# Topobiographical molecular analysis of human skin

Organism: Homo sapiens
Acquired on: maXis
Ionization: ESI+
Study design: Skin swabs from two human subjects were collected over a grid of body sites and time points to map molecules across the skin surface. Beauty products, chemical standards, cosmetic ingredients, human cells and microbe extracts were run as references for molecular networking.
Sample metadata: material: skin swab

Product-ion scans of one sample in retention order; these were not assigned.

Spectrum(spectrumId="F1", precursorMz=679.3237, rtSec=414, ms2={
    105.0351: 4,
    117.0707: 4,
    119.0863: 4,
    122.0575: 4,
    145.1069: 4,
    175.1485: 4,
    337.1031: 55,
    338.1057: 15,
    339.0966: 4,
    349.0835: 4,
    363.2131: 5,
    365.1354: 100,
    366.1394: 12,
    367.1373: 6,
    435.3252: 5,
    493.3378: 4,
    494.1551: 4,
    508.3678: 4,
    582.8522: 5,
    609.9484: 4,
    647.9839: 4,
    677.4768: 17
})

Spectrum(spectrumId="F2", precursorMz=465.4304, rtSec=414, ms2={
    127.1456: 3,
    133.0854: 75,
    134.0891: 11,
    175.1000: 4,
    177.1117: 37,
    178.1125: 5,
    183.2106: 15,
    195.1240: 4,
    196.1292: 4,
    221.1359: 6,
    227.2394: 5,
    239.1476: 16,
    271.2639: 8,
    274.1841: 3,
    283.1751: 100,
    284.1760: 23,
    285.1827: 5,
    315.2885: 7,
    316.2990: 3,
    337.1004: 3,
    421.3540: 4,
    422.3677: 3
})

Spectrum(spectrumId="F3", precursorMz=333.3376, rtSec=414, ms2={
    91.0519: 6,
    105.0324: 41,
    105.0707: 5,
    106.0372: 7,
    107.0673: 6,
    113.1312: 4,
    125.1275: 5,
    127.1505: 5,
    133.0851: 17,
    149.0591: 100,
    150.0605: 20,
    151.0616: 6,
    151.0950: 50,
    152.0985: 5,
    161.0008: 6,
    162.9897: 5,
    195.1690: 5,
    235.1463: 5,
    242.0498: 7,
    279.2607: 5,
    313.1856: 6,
    331.2055: 8
})

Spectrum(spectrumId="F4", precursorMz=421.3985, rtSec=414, ms2={
    111.1163: 4,
    113.1321: 4,
    133.0853: 42,
    134.0888: 10,
    135.1107: 4,
    151.0945: 9,
    177.1103: 27,
    183.2113: 11,
    195.1208: 10,
    196.1263: 4,
    221.1388: 9,
    239.1483: 100,
    240.1496: 15,
    241.1501: 7,
    245.1405: 4,
    257.2397: 4,
    271.2565: 7,
    316.2982: 5,
    323.2180: 4,
    336.0900: 4,
    377.3235: 5,
    419.2831: 5
})

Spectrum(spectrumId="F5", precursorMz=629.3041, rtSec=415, ms2={
    93.0721: 45,
    105.0300: 40,
    121.0622: 40,
    145.0158: 42,
    163.0775: 44,
    179.1148: 49,
    183.2090: 42,
    203.1936: 40,
    208.1003: 51,
    221.1624: 44,
    230.1336: 44,
    249.1161: 40,
    262.1320: 44,
    325.2036: 84,
    337.1029: 100,
    409.1279: 49,
    447.1590: 42,
    447.4239: 42,
    452.2817: 44,
    508.3182: 53,
    525.6268: 42,
    627.5068: 62
})

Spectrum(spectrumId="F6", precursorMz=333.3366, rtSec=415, ms2={
    91.0519: 6,
    99.0517: 5,
    105.0328: 43,
    106.0349: 5,
    107.0383: 5,
    107.0691: 6,
    111.1163: 10,
    113.1309: 4,
    119.0212: 6,
    129.0204: 5,
    133.0841: 10,
    149.0589: 100,
    150.0645: 5,
    151.0631: 4,
    151.0966: 40,
    152.1015: 8,
    201.0482: 4,
    257.1089: 4,
    270.1399: 5,
    316.0557: 5,
    320.1726: 5,
    323.2001: 5
})

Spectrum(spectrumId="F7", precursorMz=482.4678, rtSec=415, ms2={
    127.1470: 2,
    133.0860: 16,
    177.1109: 14,
    183.2110: 6,
    184.2115: 2,
    195.1244: 3,
    221.1380: 4,
    227.2347: 2,
    239.1465: 4,
    265.1647: 4,
    271.2635: 5,
    283.1750: 75,
    284.1782: 12,
    285.1816: 2,
    301.1915: 2,
    315.2904: 5,
    359.3156: 2,
    378.3295: 2,
    421.3455: 3,
    465.3774: 100,
    466.3808: 21,
    467.3839: 6
})

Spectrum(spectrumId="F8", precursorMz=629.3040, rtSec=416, ms2={
    111.0828: 63,
    149.0191: 55,
    164.0856: 63,
    173.1230: 66,
    175.1378: 58,
    227.1274: 58,
    238.9696: 61,
    254.2827: 58,
    256.0612: 58,
    275.1594: 68,
    281.1011: 55,
    293.2137: 71,
    295.2313: 84,
    296.2022: 68,
    296.2296: 58,
    319.1205: 61,
    337.1102: 100,
    407.2635: 61,
    409.9724: 71,
    421.3559: 55,
    437.8410: 58,
    611.4695: 82
})

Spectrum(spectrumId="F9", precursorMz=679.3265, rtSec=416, ms2={
    100.9924: 3,
    235.1991: 4,
    243.0965: 3,
    264.8655: 4,
    265.0759: 4,
    266.2166: 4,
    292.2259: 3,
    327.1870: 3,
    337.1047: 43,
    338.1060: 15,
    339.1107: 3,
    365.1351: 100,
    366.1416: 27,
    367.1385: 11,
    368.1461: 3,
    413.2153: 3,
    449.3605: 4,
    518.4374: 5,
    648.4897: 5,
    663.4375: 4,
    677.3732: 4,
    677.4771: 12
})

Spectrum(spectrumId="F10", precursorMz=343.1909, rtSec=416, ms2={
    105.0335: 61,
    135.0420: 5,
    145.0685: 5,
    163.0757: 100,
    164.0792: 15,
    165.1007: 5,
    171.0131: 5,
    194.1731: 4,
    195.1329: 6,
    203.1397: 5,
    227.1034: 6,
    237.0801: 5,
    258.0279: 5,
    258.1525: 4,
    287.1602: 7,
    293.9857: 6,
    301.1384: 5,
    307.2635: 5,
    325.1797: 5,
    340.7182: 5,
    341.2256: 6,
    341.2746: 5
})

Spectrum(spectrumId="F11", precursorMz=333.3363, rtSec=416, ms2={
    89.0614: 7,
    105.0337: 25,
    106.0349: 7,
    107.0775: 5,
    113.1268: 5,
    133.0837: 9,
    137.0526: 5,
    141.1088: 6,
    141.1608: 5,
    149.0596: 100,
    150.0609: 10,
    151.0970: 40,
    152.0980: 6,
    153.1031: 5,
    174.8959: 6,
    183.2118: 5,
    195.2023: 5,
    230.1548: 6,
    245.1841: 5,
    277.0326: 5,
    309.0436: 5,
    317.0002: 6
})

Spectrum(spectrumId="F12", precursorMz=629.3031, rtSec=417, ms2={
    107.0816: 33,
    110.0960: 31,
    139.0709: 31,
    163.0710: 57,
    164.0793: 33,
    193.1163: 34,
    219.1241: 31,
    245.1218: 31,
    261.1093: 100,
    262.1127: 53,
    270.0746: 33,
    337.1020: 69,
    338.1089: 44,
    340.0601: 36,
    390.2092: 31,
    409.1114: 31,
    425.3452: 33,
    429.3666: 53,
    507.2028: 53,
    524.8113: 33,
    595.2773: 34,
    626.4385: 40
})

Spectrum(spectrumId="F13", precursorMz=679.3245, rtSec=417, ms2={
    133.1013: 3,
    175.1353: 2,
    217.2006: 3,
    227.1185: 2,
    235.1433: 2,
    244.1050: 2,
    251.1190: 2,
    257.1951: 2,
    303.0023: 3,
    326.1880: 2,
    337.1041: 42,
    338.1086: 11,
    339.1115: 4,
    361.3133: 2,
    365.1348: 100,
    366.1386: 29,
    367.1429: 4,
    548.7722: 2,
    636.4357: 3,
    663.4496: 4,
    676.5653: 3,
    677.4774: 8
})

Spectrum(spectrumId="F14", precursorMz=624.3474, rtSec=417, ms2={
    81.8888: 6,
    105.0326: 36,
    163.0752: 100,
    164.0778: 8,
    199.0966: 6,
    221.1161: 13,
    222.1233: 9,
    255.2350: 5,
    311.2542: 11,
    337.1049: 36,
    338.1090: 11,
    339.1100: 6,
    353.2562: 6,
    369.1347: 15,
    381.3544: 8,
    419.3239: 5,
    427.1745: 6,
    427.3551: 7,
    445.3667: 8,
    535.3209: 5,
    620.4411: 7,
    621.4434: 18
})

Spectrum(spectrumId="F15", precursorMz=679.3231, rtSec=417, ms2={
    133.1059: 2,
    189.1609: 3,
    212.8857: 2,
    219.2153: 2,
    255.1585: 2,
    314.0935: 2,
    337.1054: 48,
    337.2239: 2,
    338.1073: 8,
    339.1127: 2,
    365.1360: 100,
    366.1375: 22,
    367.1399: 4,
    368.1432: 3,
    471.3579: 2,
    493.3553: 3,
    502.2448: 2,
    507.3729: 3,
    646.5015: 2,
    664.4492: 2,
    676.4809: 2,
    677.4740: 3
})

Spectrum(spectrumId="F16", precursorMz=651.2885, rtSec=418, ms2={
    163.0735: 3,
    176.0442: 2,
    224.9871: 3,
    282.8539: 2,
    306.0868: 3,
    307.1486: 3,
    327.1906: 2,
    337.1034: 100,
    338.1070: 34,
    339.1052: 4,
    347.2173: 3,
    358.0254: 3,
    365.1324: 14,
    366.1358: 4,
    367.2519: 3,
    393.3456: 3,
    401.2196: 3,
    423.3032: 2,
    485.2982: 3,
    489.9344: 2,
    648.4290: 3,
    649.4046: 2
})

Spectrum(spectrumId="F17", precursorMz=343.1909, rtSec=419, ms2={
    105.0330: 32,
    106.0394: 8,
    139.0757: 4,
    151.1463: 5,
    155.1246: 4,
    158.9940: 5,
    163.0749: 100,
    164.0803: 10,
    165.0830: 7,
    192.1836: 4,
    221.1094: 4,
    267.1551: 4,
    280.1254: 4,
    300.0782: 4,
    306.8283: 5,
    307.1915: 4,
    309.7361: 4,
    325.2767: 4,
    334.7175: 4,
    336.2032: 4,
    340.7184: 5,
    341.2665: 3
})

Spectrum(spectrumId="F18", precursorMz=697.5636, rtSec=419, ms2={
    102.0702: 45,
    133.0869: 88,
    137.0968: 35,
    144.0693: 42,
    151.0950: 35,
    177.1100: 39,
    184.0736: 38,
    337.0995: 50,
    355.2764: 100,
    356.2953: 45,
    369.2246: 41,
    377.2190: 56,
    381.1039: 76,
    385.1847: 51,
    386.1980: 36,
    387.1819: 35,
    399.2350: 36,
    437.3309: 44,
    525.1760: 35,
    688.9741: 39,
    691.4667: 38,
    694.4702: 48
})

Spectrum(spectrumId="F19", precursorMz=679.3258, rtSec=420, ms2={
    97.1005: 3,
    133.0896: 7,
    337.1044: 49,
    338.1085: 12,
    339.1125: 5,
    365.1348: 100,
    366.1379: 16,
    367.1403: 4,
    571.3455: 2,
    603.3948: 2,
    609.8452: 2,
    662.4726: 2,
    664.4517: 4,
    666.9587: 4,
    667.4655: 3,
    667.9568: 3,
    669.4338: 4,
    669.9308: 2,
    670.4429: 3,
    675.9761: 11,
    676.4744: 6,
    676.9856: 3
})

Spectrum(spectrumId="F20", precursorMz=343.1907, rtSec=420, ms2={
    105.0326: 45,
    106.0360: 6,
    134.9704: 4,
    151.0778: 4,
    163.0750: 100,
    164.0782: 15,
    165.0804: 4,
    185.0274: 4,
    187.0042: 4,
    221.1182: 4,
    245.1437: 5,
    271.0983: 4,
    283.9886: 4,
    301.1431: 3,
    305.2075: 4,
    327.1907: 4,
    341.2582: 2
})

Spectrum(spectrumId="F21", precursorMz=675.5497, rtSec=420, ms2={
    111.1164: 3,
    133.0850: 11,
    149.0574: 4,
    163.0720: 4,
    165.1085: 2,
    177.1106: 3,
    215.1340: 3,
    275.2122: 3,
    315.1245: 3,
    333.1823: 3,
    337.1033: 46,
    338.1060: 5,
    360.1827: 2,
    361.1843: 3,
    365.1356: 100,
    366.1393: 13,
    377.2139: 3,
    657.4518: 2,
    666.9633: 2,
    667.4768: 3,
    672.5266: 4,
    672.5920: 2
})

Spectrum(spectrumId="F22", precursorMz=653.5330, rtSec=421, ms2={
    133.0838: 4,
    144.0716: 2,
    165.0573: 2,
    177.1109: 3,
    193.1229: 2,
    311.2582: 2,
    333.1805: 2,
    337.1037: 100,
    337.2042: 2,
    338.1068: 19,
    339.1063: 3,
    339.7118: 1,
    365.1357: 7,
    366.1388: 2,
    369.2238: 2,
    387.6644: 2,
    446.3774: 2,
    644.9509: 2,
    645.4531: 3,
    645.9561: 1,
    646.4581: 2,
    647.4240: 2
})

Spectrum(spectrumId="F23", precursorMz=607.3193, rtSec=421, ms2={
    91.0528: 7,
    104.1049: 8,
    105.0323: 45,
    109.0658: 8,
    163.0753: 100,
    164.0768: 9,
    177.1036: 8,
    179.0031: 11,
    197.0093: 7,
    221.1161: 27,
    238.1773: 8,
    262.2585: 9,
    265.1666: 8,
    366.1318: 8,
    367.1567: 8,
    457.7782: 8,
    503.3429: 10,
    540.4299: 8,
    572.2876: 8,
    573.3840: 8,
    600.9162: 12,
    602.4440: 8
})

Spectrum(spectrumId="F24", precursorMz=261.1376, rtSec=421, ms2={
    127.1147: 92,
    149.1388: 92,
    191.1431: 83,
    209.1686: 92,
    226.8818: 83,
    227.1784: 87,
    244.0380: 58,
    245.2277: 100,
    247.1431: 87
})

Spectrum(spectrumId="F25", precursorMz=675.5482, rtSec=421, ms2={
    133.1013: 2,
    149.0538: 4,
    163.0735: 6,
    200.1303: 3,
    220.9290: 2,
    243.1027: 2,
    304.1940: 2,
    310.2260: 2,
    314.7563: 3,
    332.1542: 2,
    337.1033: 53,
    338.1143: 3,
    365.1348: 100,
    366.1419: 12,
    407.2155: 3,
    409.3567: 3,
    493.7307: 3,
    505.3418: 2,
    611.4074: 3,
    672.4296: 4,
    672.4838: 4,
    673.5073: 4
})

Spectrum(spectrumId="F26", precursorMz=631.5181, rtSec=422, ms2={
    133.0861: 9,
    146.0957: 3,
    166.0883: 5,
    177.1128: 9,
    221.1370: 4,
    261.1093: 27,
    262.1124: 8,
    287.0871: 5,
    337.1016: 13,
    338.1048: 3,
    377.2228: 4,
    409.1255: 31,
    410.1284: 8,
    507.2008: 9,
    508.1959: 4,
    617.4792: 4,
    622.9431: 15,
    623.4358: 7,
    629.2370: 100,
    629.3646: 4,
    629.4032: 6,
    629.4930: 6
})

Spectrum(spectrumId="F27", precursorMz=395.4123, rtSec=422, ms2={
    91.0527: 7,
    115.0508: 9,
    123.1159: 7,
    131.0833: 8,
    133.0864: 18,
    134.0872: 10,
    145.1028: 23,
    147.1176: 8,
    151.0939: 8,
    159.1159: 12,
    160.1241: 9,
    161.1330: 9,
    173.1324: 15,
    177.1121: 13,
    195.1224: 100,
    199.1484: 8,
    213.1640: 6,
    241.1975: 8,
    287.2729: 6,
    377.3255: 85,
    378.3263: 19,
    379.3282: 6
})

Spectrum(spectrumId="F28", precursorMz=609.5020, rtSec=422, ms2={
    102.0662: 43,
    105.0317: 26,
    124.0778: 38,
    133.0861: 83,
    144.0788: 22,
    163.0745: 65,
    177.1115: 31,
    267.1627: 43,
    289.1650: 30,
    295.1870: 23,
    308.7256: 23,
    333.1841: 24,
    377.2084: 34,
    394.3476: 27,
    395.3713: 100,
    396.3673: 46,
    411.3544: 27,
    531.3794: 31,
    541.0541: 23,
    600.9241: 53,
    601.4235: 69,
    602.4316: 26
})

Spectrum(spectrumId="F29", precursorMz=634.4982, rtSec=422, ms2={
    103.0366: 7,
    124.0800: 7,
    131.0651: 7,
    133.0843: 11,
    155.0997: 8,
    177.1133: 18,
    186.1324: 8,
    209.1140: 7,
    230.0854: 9,
    263.1115: 7,
    283.7374: 8,
    325.1978: 12,
    333.1877: 7,
    337.1036: 20,
    338.0999: 9,
    419.2145: 12,
    421.2404: 7,
    509.1974: 7,
    631.2397: 10,
    631.4492: 99,
    631.9512: 100,
    632.4509: 58
})

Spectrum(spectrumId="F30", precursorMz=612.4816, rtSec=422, ms2={
    133.0859: 8,
    155.1072: 6,
    177.1112: 9,
    289.1648: 5,
    296.6987: 5,
    301.1812: 6,
    333.1841: 5,
    377.2128: 6,
    395.3651: 25,
    396.3705: 8,
    411.3490: 6,
    419.2267: 7,
    421.2585: 6,
    600.9261: 26,
    601.4286: 10,
    601.9236: 10,
    603.4006: 8,
    603.8969: 10,
    609.4357: 91,
    609.9378: 100,
    610.4388: 59,
    610.9409: 12
})
